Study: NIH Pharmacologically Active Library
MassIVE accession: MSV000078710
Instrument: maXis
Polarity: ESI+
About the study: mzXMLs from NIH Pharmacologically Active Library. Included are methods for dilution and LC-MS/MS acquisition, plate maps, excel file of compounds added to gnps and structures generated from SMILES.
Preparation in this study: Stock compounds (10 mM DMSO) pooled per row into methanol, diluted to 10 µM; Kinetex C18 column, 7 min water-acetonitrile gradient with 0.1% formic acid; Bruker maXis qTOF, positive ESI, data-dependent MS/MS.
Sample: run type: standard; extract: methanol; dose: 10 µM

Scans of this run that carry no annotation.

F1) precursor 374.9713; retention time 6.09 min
64.9104 = 285; 101.0209 = 325; 102.0909 = 859; 123.0789 = 265; 169.0908 = 320;
212.0162 = 425; 212.9847 = 475; 214.9828 = 829; 227.1088 = 280; 245.9994 = 280;
255.0278 = 355; 258.0276 = 360; 288.0122 = 734; 289.0128 = 539; 290.0103 = 355;
293.0073 = 385; 309.9607 = 365; 311.2915 = 305; 312.2917 = 365; 324.9539 = 290;
341.4215 = 265; 357.9441 = 884; 358.9436 = 375; 359.9454 = 999; 360.9408 = 649;
361.9442 = 644; 372.9684 = 819; 374.9696 = 764

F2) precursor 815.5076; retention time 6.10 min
170.0887 = 297; 230.8495 = 259; 234.1363 = 202; 248.7982 = 379; 267.7215 = 228;
351.0768 = 234; 374.2833 = 234; 375.2158 = 266; 413.8902 = 209; 423.7721 = 272;
448.3926 = 253; 454.7836 = 297; 516.8015 = 234; 517.7430 = 209; 525.1561 = 215;
536.7272 = 247; 538.4024 = 202; 568.7789 = 335; 569.8047 = 234; 574.5467 = 209;
600.8083 = 240; 631.3773 = 234; 653.1170 = 196; 675.0281 = 234; 686.7502 = 202;
727.4688 = 196; 755.7564 = 215; 815.5139 = 999

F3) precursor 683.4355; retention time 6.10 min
75.9120 = 72; 155.0659 = 82; 171.0532 = 92; 185.0796 = 72; 186.0828 = 84;
198.0840 = 92; 208.1420 = 90; 213.1047 = 96; 218.0669 = 96; 220.9510 = 74;
246.0993 = 88; 268.2526 = 76; 288.9195 = 90; 298.1573 = 74; 303.1339 = 112;
331.1615 = 84; 341.1935 = 84; 369.0915 = 104; 373.8945 = 76; 378.7674 = 86;
380.2097 = 88; 456.6872 = 94; 493.2881 = 80; 527.7410 = 82; 633.4946 = 84;
679.2234 = 76; 680.4689 = 184; 683.4265 = 999

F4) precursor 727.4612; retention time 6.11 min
141.0518 = 34; 163.0912 = 33; 184.1142 = 33; 188.0675 = 39; 199.0938 = 46;
200.0948 = 33; 232.0972 = 38; 262.1010 = 42; 271.1586 = 46; 287.1529 = 35;
296.1776 = 34; 304.1328 = 42; 365.9626 = 36; 371.1824 = 36; 375.1951 = 61;
403.2366 = 34; 413.2750 = 35; 419.2200 = 67; 436.1785 = 34; 438.0094 = 43;
463.2399 = 34; 514.3159 = 34; 577.7622 = 35; 580.7898 = 34; 641.3409 = 120;
642.3590 = 105; 685.4172 = 33; 727.4582 = 999

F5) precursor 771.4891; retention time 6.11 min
110.0902 = 83; 219.1146 = 109; 219.1765 = 74; 243.1140 = 67; 263.9345 = 116;
271.1455 = 63; 287.1461 = 62; 331.1685 = 71; 334.9247 = 62; 359.2050 = 80;
361.8543 = 83; 390.7964 = 63; 391.1899 = 71; 392.3127 = 62; 438.3386 = 65;
455.3188 = 78; 518.8489 = 69; 529.7137 = 65; 551.3043 = 71; 596.1729 = 76;
631.0424 = 67; 639.0577 = 60; 648.1569 = 67; 666.8669 = 60; 685.3637 = 62;
757.4757 = 69; 769.3048 = 83; 771.4790 = 999

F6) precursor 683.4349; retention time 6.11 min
128.9301 = 60; 131.0838 = 63; 139.0731 = 53; 171.0599 = 69; 184.0656 = 82;
186.0856 = 72; 199.0854 = 141; 206.0797 = 56; 214.1113 = 65; 231.0825 = 62;
243.1180 = 194; 267.9757 = 68; 271.1521 = 75; 273.9089 = 58; 315.1793 = 63;
372.3260 = 75; 419.2241 = 72; 463.2570 = 59; 512.5886 = 60; 528.7841 = 56;
541.4380 = 68; 557.3260 = 56; 562.3557 = 71; 597.3264 = 71; 598.3083 = 62;
598.5469 = 55; 642.8976 = 59; 683.4282 = 999

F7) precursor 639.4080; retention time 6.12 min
142.0570 = 115; 185.1067 = 120; 200.0977 = 110; 215.0910 = 117; 231.1067 = 112;
232.0890 = 94; 243.1171 = 112; 259.1127 = 110; 259.1640 = 107; 268.1875 = 97;
272.9445 = 94; 284.2562 = 112; 306.1111 = 125; 321.0796 = 133; 331.1616 = 181;
336.8435 = 107; 361.1731 = 97; 370.8105 = 117; 390.8436 = 102; 391.1939 = 145;
458.0879 = 99; 480.4948 = 99; 504.2991 = 130; 534.8292 = 105; 541.5708 = 115;
545.4315 = 133; 553.2877 = 99; 639.4079 = 999

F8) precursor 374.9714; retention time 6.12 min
97.1280 = 246; 102.0901 = 255; 107.0314 = 199; 126.9556 = 238; 140.9171 = 208;
145.0152 = 203; 184.1736 = 225; 186.9858 = 190; 189.0350 = 203; 196.9986 = 190;
212.9918 = 216; 288.0116 = 350; 289.0164 = 195; 290.0155 = 221; 290.1524 = 208;
291.0210 = 199; 292.0031 = 195; 311.2909 = 195; 311.3430 = 229; 313.1613 = 216;
326.9694 = 225; 328.9618 = 359; 357.9508 = 999; 357.9839 = 221; 358.9674 = 203;
359.9453 = 536; 361.9409 = 311; 368.3678 = 195

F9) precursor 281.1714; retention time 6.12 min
93.0350 = 224; 109.0963 = 179; 110.9524 = 253; 121.0295 = 291; 123.0745 = 142;
134.9356 = 231; 140.9502 = 373; 149.0202 = 999; 149.0918 = 283; 150.0241 = 253;
151.0180 = 283; 156.8856 = 231; 159.0144 = 276; 164.8702 = 224; 169.0546 = 320;
170.9153 = 306; 171.1079 = 320; 174.8960 = 283; 185.9146 = 224; 189.9117 = 358;
208.0617 = 291; 208.1048 = 231; 209.1254 = 291; 222.1183 = 261; 229.9070 = 336;
232.8468 = 179; 266.1671 = 276; 281.1672 = 253

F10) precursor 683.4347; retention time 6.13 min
73.9804 = 26; 81.0030 = 36; 127.0354 = 39; 142.0604 = 25; 155.0703 = 27;
186.0815 = 26; 200.0958 = 47; 213.1148 = 28; 213.9511 = 30; 230.1120 = 28;
263.1106 = 28; 271.1550 = 31; 287.1379 = 31; 302.1749 = 25; 335.1181 = 25;
356.9227 = 25; 391.2079 = 26; 419.2242 = 30; 421.2153 = 29; 463.2392 = 31;
480.4819 = 26; 503.8926 = 36; 557.3074 = 30; 581.6297 = 26; 597.3162 = 47;
598.3253 = 48; 680.1266 = 38; 683.4313 = 999

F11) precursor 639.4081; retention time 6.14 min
94.9997 = 49; 141.0519 = 45; 141.0944 = 42; 142.0659 = 48; 171.0614 = 74;
182.8928 = 43; 245.0763 = 50; 253.0611 = 46; 254.8468 = 48; 257.1440 = 45;
287.1496 = 87; 301.1403 = 74; 305.9882 = 47; 315.1722 = 44; 361.1917 = 95;
361.3283 = 44; 362.2055 = 70; 372.3952 = 43; 392.2103 = 59; 472.0940 = 51;
481.0929 = 44; 485.2317 = 44; 540.7514 = 49; 545.7245 = 46; 553.3036 = 101;
572.7212 = 49; 585.7075 = 46; 639.4056 = 999

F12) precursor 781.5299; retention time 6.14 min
107.9662 = 150; 128.9550 = 129; 149.1429 = 197; 197.1076 = 132; 235.1517 = 125;
262.0172 = 129; 285.8121 = 183; 288.9095 = 136; 301.1481 = 158; 311.8841 = 165;
325.8371 = 168; 342.9533 = 158; 354.8913 = 136; 365.0380 = 122; 380.9866 = 125;
400.8028 = 118; 450.8745 = 132; 456.3770 = 129; 463.0087 = 122; 463.0986 = 132;
495.0893 = 154; 497.2972 = 147; 507.3343 = 172; 514.7992 = 150; 566.8299 = 122;
594.5947 = 143; 693.4067 = 147; 781.5303 = 999

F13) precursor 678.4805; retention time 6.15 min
45.0435 = 657; 74.9629 = 493; 133.0969 = 657; 149.0967 = 794; 163.1099 = 575;
175.1015 = 643; 199.0882 = 547; 215.0910 = 520; 247.2060 = 616; 248.2116 = 547;
265.1842 = 821; 291.2236 = 999; 298.1747 = 616; 315.1794 = 561; 345.1957 = 602;
349.2445 = 575; 391.0602 = 602; 402.2586 = 520; 414.0969 = 575; 493.2751 = 698;
522.8873 = 547; 545.3898 = 616; 551.3792 = 493; 597.3162 = 561; 597.3718 = 602;
612.3334 = 643; 623.3462 = 561; 632.6686 = 616

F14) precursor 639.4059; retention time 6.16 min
136.0524 = 25; 149.0457 = 21; 155.0640 = 24; 171.0551 = 40; 200.1029 = 27;
201.0703 = 21; 247.1028 = 21; 261.0335 = 21; 276.1404 = 22; 279.0480 = 32;
291.1197 = 23; 297.0620 = 26; 301.1342 = 54; 315.3527 = 22; 331.1799 = 25;
360.2170 = 22; 361.1881 = 65; 361.2309 = 30; 362.1867 = 56; 366.1228 = 21;
440.4876 = 24; 521.2185 = 28; 553.2947 = 44; 554.3044 = 35; 555.3011 = 30;
615.8602 = 23; 636.4111 = 25; 639.4078 = 999

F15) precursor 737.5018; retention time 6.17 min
157.1151 = 129; 180.8877 = 117; 201.1268 = 120; 222.1184 = 144; 301.1525 = 141;
323.8175 = 123; 327.8235 = 120; 368.0104 = 129; 383.7657 = 117; 399.6920 = 144;
413.1903 = 141; 431.8207 = 100; 460.2975 = 97; 461.1904 = 146; 461.3443 = 129;
461.3785 = 103; 463.1802 = 114; 464.9296 = 149; 479.8714 = 129; 486.0916 = 129;
495.2622 = 105; 497.8258 = 114; 527.9609 = 123; 530.3326 = 103; 584.1816 = 97;
606.4374 = 164; 735.4256 = 108; 737.4966 = 999

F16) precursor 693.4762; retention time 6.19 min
189.0158 = 58; 198.9786 = 77; 201.1069 = 44; 212.0223 = 46; 277.0903 = 61;
279.0585 = 47; 299.1101 = 49; 301.1404 = 45; 324.0322 = 67; 327.1353 = 47;
368.9806 = 49; 370.0060 = 46; 389.2397 = 54; 390.3125 = 49; 394.2349 = 56;
414.2628 = 51; 417.3434 = 45; 419.1814 = 106; 420.1775 = 58; 442.7711 = 51;
479.4090 = 52; 516.6567 = 46; 567.0003 = 46; 598.5468 = 52; 619.3668 = 52;
687.4390 = 46; 689.1257 = 52; 693.4752 = 999

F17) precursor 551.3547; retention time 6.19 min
111.0425 = 98; 112.0473 = 54; 155.0667 = 61; 156.0825 = 64; 186.0885 = 64;
186.9418 = 62; 199.0997 = 70; 215.0979 = 64; 224.0894 = 62; 233.0777 = 54;
248.9898 = 68; 286.7213 = 58; 301.1273 = 59; 302.1419 = 89; 303.1408 = 54;
320.9226 = 55; 330.2892 = 71; 344.2076 = 59; 346.2342 = 58; 381.2118 = 64;
395.8609 = 58; 396.2253 = 64; 425.2085 = 54; 442.4821 = 59; 449.7761 = 68;
466.2546 = 84; 471.9424 = 58; 551.3506 = 999

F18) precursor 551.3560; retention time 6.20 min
97.9537 = 41; 111.0383 = 46; 155.0680 = 135; 156.0656 = 48; 159.0345 = 51;
166.9418 = 44; 184.1062 = 41; 199.0898 = 93; 215.0871 = 40; 218.0701 = 50;
240.9250 = 39; 285.0859 = 43; 287.1396 = 65; 293.1677 = 46; 294.2354 = 41;
305.1475 = 39; 342.2572 = 55; 362.7828 = 45; 433.7963 = 46; 455.3530 = 40;
465.1828 = 44; 465.2429 = 145; 466.2488 = 39; 467.2758 = 46; 475.3780 = 40;
480.3076 = 41; 492.3960 = 48; 551.3516 = 999

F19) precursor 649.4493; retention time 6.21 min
139.0685 = 41; 191.0464 = 32; 233.0687 = 47; 243.1173 = 37; 278.8460 = 32;
288.9435 = 33; 301.1345 = 37; 319.2705 = 35; 350.7676 = 44; 372.1611 = 45;
374.0219 = 35; 376.1227 = 39; 378.7832 = 32; 468.8476 = 47; 469.4943 = 33;
487.6903 = 34; 510.9499 = 32; 511.3234 = 37; 512.0798 = 31; 527.4214 = 41;
545.2924 = 35; 555.9739 = 48; 567.2646 = 32; 587.4913 = 42; 612.7228 = 39;
634.5276 = 40; 647.3316 = 38; 649.4465 = 999

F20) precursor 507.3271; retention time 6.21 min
111.0762 = 82; 127.0297 = 84; 140.0844 = 90; 142.0565 = 86; 155.0703 = 113;
158.0521 = 96; 170.9258 = 113; 170.9596 = 79; 171.0613 = 98; 172.0701 = 109;
190.1286 = 105; 203.0991 = 100; 205.0639 = 92; 225.0440 = 105; 229.0930 = 90;
235.2434 = 94; 243.1297 = 107; 245.1013 = 82; 257.1398 = 100; 357.3969 = 94;
360.3719 = 102; 403.7731 = 105; 421.2146 = 161; 433.0211 = 88; 496.8448 = 100;
505.3303 = 242; 505.4354 = 94; 507.3232 = 999

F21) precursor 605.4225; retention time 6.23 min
131.0408 = 29; 142.0539 = 30; 195.9584 = 31; 248.9087 = 24; 258.8347 = 39;
301.1509 = 24; 313.7153 = 24; 321.2444 = 31; 329.1877 = 28; 354.8546 = 26;
365.2937 = 29; 401.1863 = 36; 419.1844 = 27; 437.2463 = 47; 437.3026 = 24;
506.0495 = 29; 508.0036 = 24; 528.7854 = 27; 539.3372 = 29; 543.4126 = 24;
551.4645 = 24; 575.5792 = 38; 581.7654 = 36; 589.0420 = 27; 598.2708 = 37;
603.1833 = 26; 603.2665 = 35; 605.4233 = 999

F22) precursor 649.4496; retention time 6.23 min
128.8581 = 88; 201.1187 = 69; 227.2564 = 73; 233.1178 = 69; 257.8302 = 111;
277.2103 = 102; 295.2029 = 73; 319.1573 = 208; 333.0486 = 114; 363.2119 = 102;
369.2607 = 76; 373.1608 = 107; 375.2399 = 85; 396.9596 = 83; 399.1795 = 111;
404.8664 = 118; 424.8228 = 78; 431.2261 = 83; 465.2352 = 76; 478.0123 = 97;
479.9508 = 111; 485.8643 = 104; 515.2701 = 92; 551.3337 = 90; 585.8099 = 156;
607.2132 = 95; 610.3514 = 78; 649.4476 = 999

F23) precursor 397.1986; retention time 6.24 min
102.0943 = 397; 107.0481 = 354; 107.0955 = 312; 118.9910 = 326; 119.0844 = 858;
121.1020 = 283; 133.0637 = 312; 135.0779 = 999; 147.1180 = 383; 149.0995 = 305;
161.0972 = 369; 166.0561 = 390; 173.1032 = 283; 184.0849 = 298; 185.1017 = 305;
213.8817 = 390; 217.0400 = 290; 236.0993 = 312; 238.1652 = 347; 247.9989 = 312;
262.9304 = 361; 266.0736 = 305; 275.1462 = 418; 286.2571 = 326; 296.1317 = 305;
330.1128 = 390; 353.8542 = 411; 394.3585 = 298

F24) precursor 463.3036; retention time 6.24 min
127.0368 = 65; 129.0570 = 66; 156.0718 = 81; 181.1022 = 75; 183.2056 = 59;
186.0779 = 90; 192.8696 = 57; 199.0914 = 81; 203.0654 = 66; 215.0776 = 84;
240.7713 = 75; 243.1053 = 61; 299.0593 = 77; 329.2094 = 74; 331.7821 = 57;
337.1585 = 115; 338.1753 = 79; 353.1057 = 63; 356.8483 = 65; 371.3904 = 65;
377.2013 = 72; 379.0745 = 74; 386.1877 = 74; 401.1185 = 61; 419.2251 = 59;
442.8518 = 65; 457.7823 = 59; 463.3011 = 999

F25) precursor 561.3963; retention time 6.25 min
109.0985 = 32; 119.9765 = 29; 130.9563 = 22; 167.9413 = 32; 245.9654 = 36;
279.1187 = 23; 289.1467 = 51; 291.2308 = 26; 310.3537 = 32; 315.1832 = 28;
327.0061 = 22; 333.2080 = 26; 365.2171 = 25; 378.2142 = 24; 385.3232 = 25;
393.2004 = 26; 394.1902 = 27; 395.2201 = 29; 416.3280 = 26; 420.1788 = 26;
428.9058 = 27; 469.9388 = 38; 496.1133 = 24; 521.4065 = 31; 523.2520 = 23;
543.3841 = 27; 544.0710 = 41; 561.3949 = 999

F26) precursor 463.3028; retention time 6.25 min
127.0361 = 61; 133.0580 = 49; 147.1275 = 54; 155.1256 = 56; 156.0766 = 114;
172.0728 = 64; 181.0832 = 54; 184.9201 = 47; 199.1024 = 65; 209.9813 = 54;
215.0941 = 64; 243.1223 = 61; 249.1095 = 67; 253.0391 = 54; 267.8782 = 54;
269.2286 = 52; 289.1501 = 54; 296.1883 = 60; 315.1938 = 47; 330.3620 = 51;
337.1599 = 70; 344.2708 = 65; 361.8282 = 48; 377.1870 = 54; 422.2621 = 54;
429.2233 = 57; 440.4544 = 54; 463.3012 = 999

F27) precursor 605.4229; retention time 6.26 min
118.0959 = 174; 155.0637 = 143; 173.1292 = 100; 219.1532 = 97; 257.8298 = 97;
261.0261 = 110; 271.0033 = 105; 271.0606 = 138; 282.1196 = 89; 309.8140 = 97;
312.1727 = 89; 314.1844 = 97; 315.1866 = 595; 316.1960 = 176; 341.7494 = 105;
350.2722 = 89; 381.1190 = 123; 392.8298 = 107; 436.2746 = 107; 439.1354 = 110;
448.2752 = 100; 453.3635 = 95; 467.4826 = 105; 516.3498 = 95; 540.0810 = 100;
555.3643 = 89; 603.4064 = 92; 605.4255 = 999

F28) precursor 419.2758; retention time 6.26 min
111.0385 = 244; 121.0844 = 174; 123.1144 = 128; 147.0406 = 145; 147.0840 = 145;
155.0612 = 170; 157.0154 = 145; 193.8463 = 145; 216.8844 = 166; 223.0986 = 135;
225.0829 = 145; 256.1005 = 131; 263.8830 = 156; 268.6998 = 117; 278.9824 = 149;
282.2701 = 120; 290.1460 = 110; 291.1130 = 135; 300.1234 = 174; 311.8282 = 113;
312.6723 = 131; 318.1727 = 170; 333.1717 = 149; 346.9128 = 110; 371.2288 = 149;
395.1599 = 117; 417.2910 = 135; 419.2762 = 999

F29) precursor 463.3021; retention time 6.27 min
111.0405 = 102; 133.0556 = 59; 143.0898 = 67; 156.0765 = 85; 159.9697 = 73;
163.0735 = 67; 186.0847 = 57; 188.0813 = 64; 199.0911 = 57; 205.2235 = 59;
207.0296 = 62; 215.0911 = 59; 217.1071 = 81; 223.1192 = 65; 240.1286 = 88;
263.9860 = 59; 275.1194 = 62; 291.1163 = 70; 292.8406 = 57; 337.1480 = 124;
337.1872 = 69; 354.2805 = 70; 371.7734 = 59; 391.2060 = 59; 410.1695 = 72;
427.4312 = 61; 459.1154 = 70; 463.3000 = 999

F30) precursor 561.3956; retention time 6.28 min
103.9406 = 56; 119.0842 = 86; 151.1453 = 69; 219.0912 = 73; 220.9364 = 73;
221.9464 = 101; 233.1143 = 62; 243.0800 = 59; 281.1274 = 78; 317.8850 = 58;
327.2255 = 66; 349.1591 = 58; 361.1469 = 73; 362.0098 = 58; 367.2396 = 64;
393.2128 = 58; 394.9509 = 69; 400.7591 = 61; 401.2494 = 69; 411.7270 = 58;
433.0459 = 64; 482.2944 = 91; 498.7722 = 61; 519.0255 = 64; 520.2511 = 66;
530.3235 = 59; 558.1631 = 76; 561.3961 = 999

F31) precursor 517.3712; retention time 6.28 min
107.0829 = 26; 115.0165 = 27; 164.1606 = 30; 215.0006 = 21; 227.0610 = 24;
227.0850 = 26; 228.2322 = 20; 249.7317 = 30; 291.1027 = 21; 293.2597 = 25;
301.1414 = 27; 304.2788 = 28; 309.0540 = 23; 322.2292 = 22; 326.8512 = 22;
331.2089 = 27; 340.9071 = 19; 349.1840 = 104; 350.1826 = 41; 369.1913 = 26;
394.1444 = 20; 394.2669 = 32; 395.4851 = 25; 406.1403 = 29; 420.7867 = 24;
447.2431 = 28; 465.4276 = 25; 517.3679 = 999

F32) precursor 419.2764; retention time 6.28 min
105.0719 = 92; 111.0405 = 76; 123.0414 = 108; 124.9008 = 106; 130.0218 = 102;
135.1600 = 92; 151.9269 = 72; 164.8550 = 76; 171.0599 = 113; 185.1122 = 95;
188.9941 = 90; 235.0724 = 95; 244.0834 = 85; 244.1767 = 83; 246.9777 = 122;
247.1279 = 92; 251.1019 = 102; 258.8951 = 92; 263.1301 = 102; 293.1336 = 178;
293.1711 = 76; 294.1398 = 78; 296.3148 = 111; 323.2233 = 78; 339.2371 = 120;
341.2600 = 78; 417.2679 = 118; 419.2752 = 999

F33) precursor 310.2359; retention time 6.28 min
60.9834 = 231; 105.0658 = 291; 107.0473 = 999; 108.0502 = 425; 109.0611 = 373;
115.0443 = 306; 116.8941 = 224; 123.1298 = 291; 147.0260 = 291; 147.0791 = 216;
149.0565 = 291; 156.9755 = 127; 163.1142 = 410; 164.0688 = 268; 188.1086 = 343;
191.9995 = 313; 201.8699 = 328; 203.1331 = 320; 209.1111 = 209; 210.1341 = 343;
228.1540 = 216; 237.1001 = 261; 248.9429 = 157; 266.2810 = 336; 276.0974 = 253;
278.9025 = 268

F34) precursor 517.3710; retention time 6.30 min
149.9634 = 56; 172.0337 = 61; 176.9847 = 46; 186.0099 = 39; 215.0563 = 40;
234.9476 = 49; 240.1101 = 67; 250.1757 = 47; 276.9385 = 62; 316.9279 = 48;
318.9402 = 46; 323.8573 = 39; 350.1719 = 40; 365.8110 = 39; 371.2368 = 53;
375.0316 = 52; 377.0154 = 52; 377.7810 = 40; 381.9240 = 51; 403.3578 = 42;
404.3297 = 47; 413.4053 = 40; 456.5521 = 41; 475.3395 = 42; 479.2974 = 113;
479.4056 = 52; 495.1388 = 41; 517.3705 = 999

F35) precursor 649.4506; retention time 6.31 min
125.0946 = 80; 129.9881 = 100; 165.0623 = 112; 197.0660 = 88; 240.9222 = 66;
254.0820 = 86; 288.8356 = 70; 311.1785 = 66; 311.2417 = 86; 321.0338 = 102;
335.1440 = 102; 356.7391 = 106; 357.2393 = 106; 376.2545 = 70; 393.2325 = 70;
417.9910 = 112; 419.1801 = 66; 448.2629 = 90; 455.3451 = 88; 460.4646 = 78;
522.5605 = 158; 535.3044 = 76; 535.3919 = 68; 538.2927 = 66; 540.3312 = 68;
544.7587 = 100; 640.8867 = 106; 649.4469 = 999

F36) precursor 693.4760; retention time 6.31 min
117.0880 = 354; 135.0098 = 258; 208.0592 = 314; 215.0125 = 330; 216.9285 = 354;
233.1207 = 370; 236.1512 = 330; 258.1145 = 362; 265.9436 = 274; 301.1383 = 290;
305.2347 = 330; 324.8718 = 387; 335.8221 = 250; 362.9804 = 298; 386.1796 = 290;
404.7781 = 258; 419.2167 = 306; 422.8925 = 258; 423.9738 = 370; 441.2947 = 250;
479.3185 = 258; 484.8029 = 258; 485.0615 = 411; 544.7819 = 274; 570.6852 = 226;
602.1276 = 379; 617.3784 = 612; 693.4744 = 999

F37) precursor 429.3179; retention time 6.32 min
55.9530 = 102; 121.0998 = 63; 151.1015 = 100; 154.9820 = 107; 156.9482 = 94;
172.0259 = 81; 203.1277 = 59; 208.0707 = 72; 229.8381 = 72; 240.9222 = 65;
250.1254 = 61; 254.9585 = 87; 283.1974 = 109; 290.1733 = 100; 291.9391 = 76;
299.2726 = 122; 309.1769 = 83; 311.2839 = 176; 314.2866 = 59; 320.9554 = 59;
323.1951 = 100; 348.2304 = 65; 360.2552 = 63; 368.3432 = 87; 388.8323 = 94;
408.1288 = 65; 427.3741 = 61; 429.3168 = 999

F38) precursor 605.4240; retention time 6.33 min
152.1063 = 121; 197.9780 = 139; 204.9131 = 108; 207.0356 = 105; 257.1370 = 118;
270.0525 = 164; 301.1349 = 139; 301.9194 = 145; 302.1477 = 105; 317.7364 = 127;
327.2332 = 121; 331.1804 = 111; 331.2145 = 161; 349.2414 = 111; 355.3908 = 164;
366.2071 = 114; 368.7215 = 111; 375.8994 = 158; 381.7646 = 118; 399.2629 = 124;
424.8432 = 161; 449.9249 = 133; 525.0661 = 114; 563.4288 = 105; 584.0862 = 121;
586.3253 = 105; 602.5723 = 167; 605.4203 = 999

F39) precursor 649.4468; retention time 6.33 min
147.9617 = 287; 184.9203 = 219; 200.1065 = 181; 249.0406 = 281; 269.1505 = 237;
275.0867 = 262; 286.9579 = 225; 289.9394 = 169; 306.1779 = 306; 314.1843 = 231;
319.1856 = 219; 330.9450 = 244; 338.8014 = 231; 343.1899 = 219; 370.8496 = 300;
393.3274 = 219; 395.1651 = 219; 399.7721 = 225; 521.8056 = 256; 531.1909 = 219;
545.2513 = 175; 551.8009 = 219; 562.4135 = 194; 566.9446 = 281; 570.2385 = 237;
618.6155 = 275; 647.4186 = 194; 649.4495 = 999

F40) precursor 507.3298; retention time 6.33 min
107.9664 = 948; 118.0635 = 660; 119.0778 = 711; 129.0954 = 762; 132.9938 = 796;
136.1269 = 897; 155.0688 = 864; 187.0293 = 457; 207.9932 = 508; 220.8598 = 762;
232.1401 = 864; 253.1913 = 762; 284.1092 = 593; 300.9035 = 626; 303.1831 = 677;
309.1699 = 643; 312.0218 = 745; 320.8056 = 728; 340.3199 = 762; 348.8435 = 660;
363.7431 = 660; 368.1599 = 542; 379.9584 = 660; 384.2538 = 999; 429.3391 = 779;
505.1968 = 931; 505.3448 = 643; 505.3864 = 711

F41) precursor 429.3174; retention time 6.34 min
82.0635 = 59; 99.0422 = 85; 101.0170 = 72; 102.0962 = 108; 142.0751 = 60;
143.0209 = 75; 147.0889 = 59; 153.1340 = 98; 158.0948 = 60; 163.1448 = 64;
182.0944 = 67; 184.1360 = 64; 186.0885 = 93; 192.9412 = 81; 226.9502 = 85;
261.1323 = 86; 270.9034 = 70; 282.1865 = 112; 285.1533 = 81; 310.1830 = 59;
318.1266 = 88; 322.2080 = 59; 341.2492 = 73; 345.2207 = 64; 379.1244 = 62;
388.7535 = 75; 391.0605 = 59; 429.3154 = 999

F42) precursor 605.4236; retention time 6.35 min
141.8924 = 98; 227.1211 = 238; 230.1880 = 259; 246.9466 = 207; 247.0686 = 160;
266.0506 = 166; 267.8359 = 155; 270.2224 = 280; 285.8124 = 280; 288.9132 = 217;
290.0952 = 248; 300.2338 = 217; 301.1433 = 264; 305.2346 = 197; 315.1585 = 217;
343.2191 = 140; 350.2760 = 104; 355.8635 = 114; 403.9174 = 212; 420.1700 = 150;
422.3113 = 207; 469.8612 = 207; 558.8549 = 155; 559.2785 = 197; 596.2806 = 109;
600.4727 = 202; 603.5200 = 166; 605.4194 = 999

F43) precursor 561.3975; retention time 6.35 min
155.0662 = 80; 167.0911 = 74; 189.9449 = 78; 214.8957 = 92; 240.9159 = 72;
270.2289 = 40; 277.9163 = 70; 288.9673 = 42; 289.1467 = 36; 313.7961 = 56;
339.1676 = 90; 344.7913 = 72; 366.4278 = 90; 369.2450 = 70; 370.0333 = 44;
394.3027 = 48; 400.9666 = 44; 408.2934 = 38; 450.7904 = 62; 467.7194 = 56;
467.9347 = 98; 472.9165 = 54; 473.6916 = 54; 498.2170 = 62; 499.5774 = 70;
500.0001 = 54; 522.7650 = 88; 561.3914 = 999

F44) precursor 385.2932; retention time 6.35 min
108.0801 = 78; 109.1027 = 114; 152.9518 = 101; 156.0791 = 125; 160.0654 = 78;
202.0482 = 107; 213.0847 = 101; 217.1021 = 104; 221.1851 = 101; 225.2054 = 88;
228.1361 = 81; 249.1440 = 127; 260.1714 = 107; 269.2025 = 107; 271.1295 = 91;
273.9883 = 81; 281.2177 = 117; 283.1034 = 117; 300.1683 = 122; 312.2079 = 104;
312.3029 = 146; 316.1876 = 81; 317.2007 = 83; 322.1973 = 117; 326.9521 = 104;
342.2095 = 86; 345.9200 = 104; 385.2903 = 999

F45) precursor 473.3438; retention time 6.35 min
133.0832 = 295; 136.9711 = 361; 177.1674 = 504; 183.0249 = 333; 199.1334 = 371;
209.9871 = 304; 217.0984 = 409; 226.9112 = 495; 228.1331 = 495; 244.1022 = 466;
248.9650 = 390; 260.9265 = 380; 265.1132 = 295; 275.1493 = 409; 282.1029 = 314;
288.8422 = 352; 294.2116 = 333; 300.1993 = 419; 308.9178 = 400; 317.1758 = 419;
335.1948 = 400; 337.8200 = 361; 400.3491 = 342; 403.2137 = 457; 405.2145 = 342;
415.1511 = 323; 420.1339 = 352; 473.3385 = 999

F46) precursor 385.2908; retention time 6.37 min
95.0852 = 268; 105.0679 = 240; 107.0521 = 201; 107.9746 = 296; 123.1144 = 234;
124.9899 = 229; 140.1552 = 246; 150.0926 = 190; 155.0365 = 206; 174.9884 = 212;
183.0815 = 318; 221.8636 = 246; 224.1016 = 301; 236.9685 = 184; 237.0482 = 240;
261.1516 = 262; 275.1163 = 212; 275.9654 = 285; 279.1222 = 201; 285.2273 = 229;
295.1137 = 212; 296.2260 = 184; 306.8607 = 179; 311.2907 = 195; 312.9364 = 206;
343.9645 = 190; 364.2707 = 257; 385.2902 = 999

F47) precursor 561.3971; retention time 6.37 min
142.9328 = 156; 158.1000 = 223; 196.0864 = 254; 218.9235 = 174; 230.9104 = 183;
232.1734 = 178; 271.1656 = 170; 279.1055 = 241; 284.2935 = 156; 288.9099 = 147;
293.1577 = 134; 293.1815 = 214; 296.1301 = 143; 302.1407 = 196; 314.2123 = 178;
321.9366 = 138; 344.7956 = 187; 361.1812 = 196; 385.4288 = 174; 424.7363 = 210;
465.2619 = 192; 508.3531 = 143; 510.7838 = 147; 521.3735 = 174; 523.4525 = 147;
534.3238 = 236; 539.3089 = 138; 561.3950 = 999

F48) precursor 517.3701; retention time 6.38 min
53.0032 = 62; 101.9434 = 82; 115.0358 = 74; 120.9880 = 80; 147.1082 = 87;
162.9923 = 69; 170.0890 = 83; 211.0615 = 120; 227.1362 = 120; 228.1572 = 96;
247.1374 = 111; 255.0823 = 76; 258.1592 = 71; 263.2627 = 63; 274.1531 = 65;
302.1476 = 82; 312.2994 = 82; 314.9819 = 62; 322.7585 = 67; 379.8883 = 78;
403.2497 = 62; 482.2336 = 74; 483.8215 = 89; 502.1343 = 65; 502.2994 = 82;
510.1183 = 63; 512.1793 = 85; 517.3685 = 999

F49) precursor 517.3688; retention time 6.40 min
93.1216 = 129; 103.0922 = 85; 149.0946 = 68; 165.0368 = 122; 181.9442 = 83;
187.1355 = 70; 192.0218 = 94; 205.0357 = 70; 207.1734 = 87; 216.0558 = 81;
236.1268 = 92; 239.0906 = 102; 250.9130 = 94; 259.1613 = 161; 271.1428 = 65;
281.9059 = 76; 291.0352 = 94; 297.1484 = 100; 336.8552 = 85; 341.2384 = 81;
341.3157 = 92; 372.8723 = 107; 399.2191 = 65; 401.3138 = 87; 404.1938 = 96;
482.2820 = 83; 487.0011 = 122; 517.3685 = 999

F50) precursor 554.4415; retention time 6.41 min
102.0911 = 101; 103.0942 = 57; 115.0383 = 147; 123.1137 = 203; 133.0633 = 69;
215.8775 = 57; 254.1266 = 71; 267.9079 = 60; 282.0531 = 64; 283.2614 = 727;
284.2664 = 218; 285.2587 = 72; 286.0484 = 61; 296.1955 = 73; 300.2849 = 125;
309.8810 = 63; 312.2998 = 59; 337.2281 = 75; 338.7891 = 75; 340.3208 = 999;
341.3237 = 313; 342.3338 = 63; 365.1263 = 71; 366.3299 = 107; 379.1055 = 69;
416.1421 = 76; 520.3293 = 68; 554.4446 = 137

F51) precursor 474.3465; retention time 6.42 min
130.9861 = 263; 151.1456 = 194; 158.9947 = 240; 191.1733 = 223; 207.0586 = 274;
215.0798 = 211; 234.1766 = 263; 235.0912 = 240; 247.0876 = 297; 249.8769 = 177;
265.0487 = 177; 270.9725 = 302; 300.1411 = 200; 314.3044 = 245; 319.8689 = 205;
323.2203 = 223; 328.1341 = 217; 333.1721 = 200; 371.3559 = 211; 371.4518 = 188;
377.1626 = 211; 420.0284 = 240; 423.1508 = 183; 428.1318 = 274; 429.2816 = 177;
469.7065 = 183; 472.2940 = 240; 474.3479 = 999
